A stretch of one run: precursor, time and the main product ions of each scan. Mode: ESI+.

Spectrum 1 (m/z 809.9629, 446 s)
360.1911	100
263.1385	20
459.2593	3
200.1386	3
70.0647	3
228.1343	2
195.1121	2

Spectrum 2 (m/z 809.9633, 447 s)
360.1911	100
263.1384	21
459.2599	4
70.0648	3
200.1384	3
228.1339	3

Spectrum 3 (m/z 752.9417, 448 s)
360.1913	100
263.1388	29
752.9393	18
70.0648	10
229.1548	7
459.2594	3
211.1440	3
195.1123	3
126.0546	2

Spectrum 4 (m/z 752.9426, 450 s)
360.1915	100
263.1386	26
752.9397	19
229.1545	8
70.0649	6
459.2606	4
195.1120	2
211.1446	2
126.0542	2

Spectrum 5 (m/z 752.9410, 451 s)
360.1908	100
263.1392	29
752.9370	19
70.0644	9
229.1550	8
183.1488	4
211.1436	3

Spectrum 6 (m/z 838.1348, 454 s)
245.1126	100
838.1312	50
583.3224	11
653.3583	9
827.4279	8
342.1808	8
70.0649	6
453.2426	6
229.1541	5
226.1185	5
169.1319	2

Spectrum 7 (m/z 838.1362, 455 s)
245.1123	100
838.1317	55
653.3580	10
583.3231	9
827.4276	7
70.0647	6
342.1808	6
453.2445	6
455.2645	6
229.1536	5
101.0704	4
836.4598	3
197.1283	2

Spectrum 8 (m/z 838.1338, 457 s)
245.1127	100
838.1309	54
653.3582	12
583.3229	9
70.0647	8
453.2442	7
342.1804	7
340.1604	6
455.2629	6
827.4267	6
229.1547	5
86.0959	4
197.1277	3
296.1959	3
355.1604	3
472.2914	2

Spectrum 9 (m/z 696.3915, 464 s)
245.1124	100
200.1391	29
696.3870	21
70.0650	20
630.3696	15
583.3209	13
228.1335	10
455.2613	6
120.0802	5

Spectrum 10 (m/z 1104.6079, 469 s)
1104.6061	100
344.1808	32
991.0419	25
1093.6125	8
228.1339	5
200.1398	4
926.5012	4
308.1961	3
583.3217	3
472.2421	2
818.9538	2

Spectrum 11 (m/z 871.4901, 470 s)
344.1807	100
227.1018	29
583.3224	19
653.3613	16
453.2430	13
340.1615	12
199.1070	9
70.0644	8
229.1174	7
843.4835	7
245.1139	7
472.2895	4
425.2516	4

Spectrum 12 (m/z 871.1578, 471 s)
871.1559	100
344.1811	85
227.1019	21
653.3603	18
583.3224	17
453.2455	10
340.1597	9
70.0651	9
199.1066	8
842.9866	7
455.2637	7
247.1287	6
230.1131	5
229.1178	4
101.0702	4

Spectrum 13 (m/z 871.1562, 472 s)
871.1531	100
344.1809	88
227.1019	25
583.3221	16
653.3584	15
453.2450	9
340.1620	9
199.1073	8
455.2634	8
842.9808	7
229.1176	6
230.1132	5
247.1282	4
70.0646	4
472.2905	4
169.1337	2

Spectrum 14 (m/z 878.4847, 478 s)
878.4828	100
344.1809	45
227.1021	12
245.1115	11
70.0649	8
763.9308	7
653.3586	4

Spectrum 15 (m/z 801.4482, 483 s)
360.1907	100
263.1385	23
801.4465	20
696.3975	9
229.1539	6
70.0650	6
86.0960	4

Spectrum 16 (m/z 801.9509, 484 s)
360.1907	100
263.1387	25
229.1535	8
696.4022	7
70.0650	5
409.2462	4

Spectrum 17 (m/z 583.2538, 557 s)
583.2530	100
402.1797	14
304.1170	13
280.1431	10
319.1274	8
343.1273	5

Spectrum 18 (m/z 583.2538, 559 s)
583.2535	100
402.1799	14
304.1169	13
280.1436	13
319.1277	8
343.1279	7
251.1168	7
568.2315	5
356.1740	2

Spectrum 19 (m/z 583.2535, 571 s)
583.2533	100
343.1278	33
395.2319	26
404.2379	13
251.1173	12
568.2292	4

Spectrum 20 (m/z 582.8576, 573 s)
395.2316	100
343.1279	47
404.2375	40
251.1168	15
568.2291	7
495.2004	5

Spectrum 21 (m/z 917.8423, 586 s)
232.1392	100
86.0960	77
345.2241	34
240.1346	31
562.7810	23

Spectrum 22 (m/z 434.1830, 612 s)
119.0846	100
367.1465	34
135.0796	25
300.1104	21
434.1843	15
415.2097	12
166.0378	12
175.0420	9
144.0241	9

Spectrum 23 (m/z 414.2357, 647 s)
119.0849	100
414.2350	74
396.2248	21
329.1704	7
107.0850	5

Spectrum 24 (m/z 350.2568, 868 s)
112.0277	100
350.2568	92
131.0007	57
231.1426	45
295.1939	27
95.0846	8

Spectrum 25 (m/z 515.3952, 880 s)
350.2574	100
231.1428	39
515.3956	37
112.0275	27
295.1943	20
387.2412	18
131.0009	12
313.2047	12
95.0854	7
331.2154	6
71.0852	3
121.0335	2

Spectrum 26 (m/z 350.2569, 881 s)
350.2571	100
131.0015	42
295.1944	33
313.2054	23
112.0276	14
231.1429	13
331.2171	12
239.2368	8
95.0850	7
71.0854	5
81.0696	3

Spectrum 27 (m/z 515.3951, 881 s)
350.2572	100
231.1423	38
515.3950	35
112.0274	27
223.0482	22
295.1937	21
387.2413	16
313.2043	13
131.0009	11
85.1003	5
240.1473	4
81.0689	3

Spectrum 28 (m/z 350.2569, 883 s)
350.2566	100
131.0013	53
295.1940	35
313.2055	27
112.0277	24
223.0489	13
95.0852	8
82.9802	5

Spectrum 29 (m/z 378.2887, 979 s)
378.2893	100
323.2260	40
131.0020	36
341.2350	28
223.0489	18

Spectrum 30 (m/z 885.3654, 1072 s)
119.0854	100
885.3678	84
184.0733	11
689.2432	10
377.0558	9
649.2118	9
767.2900	6
807.3187	6

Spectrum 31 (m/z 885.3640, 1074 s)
119.0853	100
885.3682	84
184.0737	21
689.2420	11
377.0537	7
571.1658	5

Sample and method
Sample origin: Burkholderia cenocepacia
MS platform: impact II
Study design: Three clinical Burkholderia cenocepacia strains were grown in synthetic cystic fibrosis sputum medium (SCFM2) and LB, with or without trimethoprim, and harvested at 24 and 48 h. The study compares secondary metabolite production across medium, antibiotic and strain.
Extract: C18 solid-phase extraction
Medium: LB
Strain: K56-2
Time: 24 h
Treatment: vehicle (DMSO)
Project: Burkholderia trimethoprim SCFM2vsLB
